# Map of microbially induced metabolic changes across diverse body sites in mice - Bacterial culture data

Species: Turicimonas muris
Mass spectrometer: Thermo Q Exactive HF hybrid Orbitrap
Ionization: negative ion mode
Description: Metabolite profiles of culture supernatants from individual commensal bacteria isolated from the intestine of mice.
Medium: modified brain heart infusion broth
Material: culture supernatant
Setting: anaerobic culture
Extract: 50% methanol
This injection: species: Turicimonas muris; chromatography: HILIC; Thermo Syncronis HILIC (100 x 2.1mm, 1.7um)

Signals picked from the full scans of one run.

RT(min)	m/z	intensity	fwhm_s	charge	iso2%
0.15	115.897	1.6e4	8	-	-
0.15	100.926	1.5e4	8	-	-
0.17	100.926	1.3e4	3	-	-
0.25	100.914	1.9e4	11	-	-
0.25	100.926	1.5e4	4	-	-
0.27	100.926	1.4e4	6	-	-
0.30	100.926	1.3e4	3	-	-
0.31	115.897	1.7e4	8	-	-
0.35	100.914	1.8e4	4	-	-
0.36	100.926	1.6e4	4	-	-
0.40	115.943	1.3e4	17	-	-
0.43	115.897	1.8e4	11	-	-
0.45	297.732	4.3e4	29	1	-
0.45	295.735	2.9e4	30	1	-
0.46	100.926	1.3e4	3	-	-
0.49	239.058	8.1e4	2	-	-
0.49	321.980	2.0e4	2	-	-
0.49	223.133	1.1e4	3	-	-
0.50	239.128	3.1e4	2	-	-
0.51	299.729	1.8e4	32	-	-
0.54	100.914	2.2e4	9	-	-
0.54	115.897	1.9e4	10	-	-
0.55	242.139	8.1e4	2	-	-
0.55	287.043	4.9e4	2	-	-
0.55	167.836	4.2e4	3	-	-
0.55	169.833	4.0e4	3	-	-
0.55	194.045	3.9e4	2	-	-
0.55	100.952	3.5e4	3	-	-
0.55	180.066	3.2e4	3	1	-
0.55	115.943	3.0e4	6	-	-
0.55	286.128	2.5e4	2	-	-
0.55	311.221	2.2e4	2	-	-
0.55	313.237	2.1e4	2	-	-
0.55	171.831	1.9e4	3	-	-
0.55	224.027	1.8e4	5	-	-
0.55	169.834	1.7e4	3	-	-
0.55	329.232	1.1e4	3	-	-
0.57	173.925	9.6e4	12	-	-
0.57	131.071	7.8e4	4	-	-
0.57	135.894	7.1e4	10	-	-
0.57	500.782	5.1e4	4	-	-
0.57	129.936	3.2e4	8	-	-
0.57	164.071	2.3e4	5	-	-
0.57	137.891	2.2e4	5	-	-
0.57	100.914	2.2e4	11	-	-
0.57	502.777	2.1e4	3	-	-
0.57	212.936	1.7e4	8	-	-
0.57	202.907	1.6e4	11	-	-
0.57	144.955	1.6e4	5	-	-
0.58	100.926	9.3e4	4	1	16
0.58	157.011	8.1e4	4	-	-
0.58	128.959	6.6e4	5	-	-
0.58	90.933	5.9e4	3	-	-
0.58	194.923	5.5e4	3	-	-
0.58	138.019	5.5e4	3	-	-
0.58	235.925	4.7e4	4	-	-
0.58	201.956	4.6e4	3	-	-
0.58	102.948	4.6e4	4	-	-
0.58	97.931	4.2e4	4	-	-
0.58	330.103	4.2e4	4	-	-
0.58	188.948	4.2e4	4	-	-
0.58	101.941	3.9e4	4	-	-
0.58	145.930	3.8e4	4	-	-
0.58	102.956	3.7e4	5	-	-
0.58	243.967	3.6e4	3	-	-
0.58	139.944	3.3e4	4	-	-
0.58	84.990	3.3e4	3	-	-
0.58	87.008	3.1e4	5	-	-
0.58	84.009	3.1e4	5	-	-
0.58	189.920	3.0e4	5	-	-
0.58	200.092	2.7e4	3	-	-
0.58	133.014	2.4e4	4	-	-
0.58	543.779	2.3e4	4	-	-
0.58	158.081	2.3e4	6	-	-
0.58	184.934	2.2e4	4	-	-
0.58	111.019	2.2e4	5	-	-
0.58	136.051	2.1e4	6	-	-
0.58	116.035	2.1e4	5	-	-
0.58	117.019	2.1e4	7	-	-
0.58	185.949	2.0e4	2	-	-
0.58	260.915	2.0e4	3	-	-
0.58	101.924	2.0e4	4	-	-
0.58	258.914	1.7e4	3	-	-
0.58	108.935	1.7e4	7	-	-
0.58	498.781	1.7e4	4	-	-
0.58	83.930	1.6e4	5	-	-
0.58	188.932	1.5e4	4	-	-
0.58	144.942	1.3e4	4	-	-
0.58	270.941	1.2e4	4	-	-
0.58	102.019	1.2e4	4	-	-
0.58	104.953	1.1e4	5	-	-
0.58	144.066	1.1e4	11	-	-
0.58	180.972	1.1e4	5	-	-
0.58	172.946	1.1e4	5	-	-
0.59	244.849	4.4e4	5	-	-
0.59	180.899	1.9e4	5	-	-
0.59	92.928	1.1e4	4	-	-
0.59	254.878	1.1e4	5	-	-
0.59	129.055	1.1e4	12	-	-
0.60	205.839	5.5e4	8	-	-
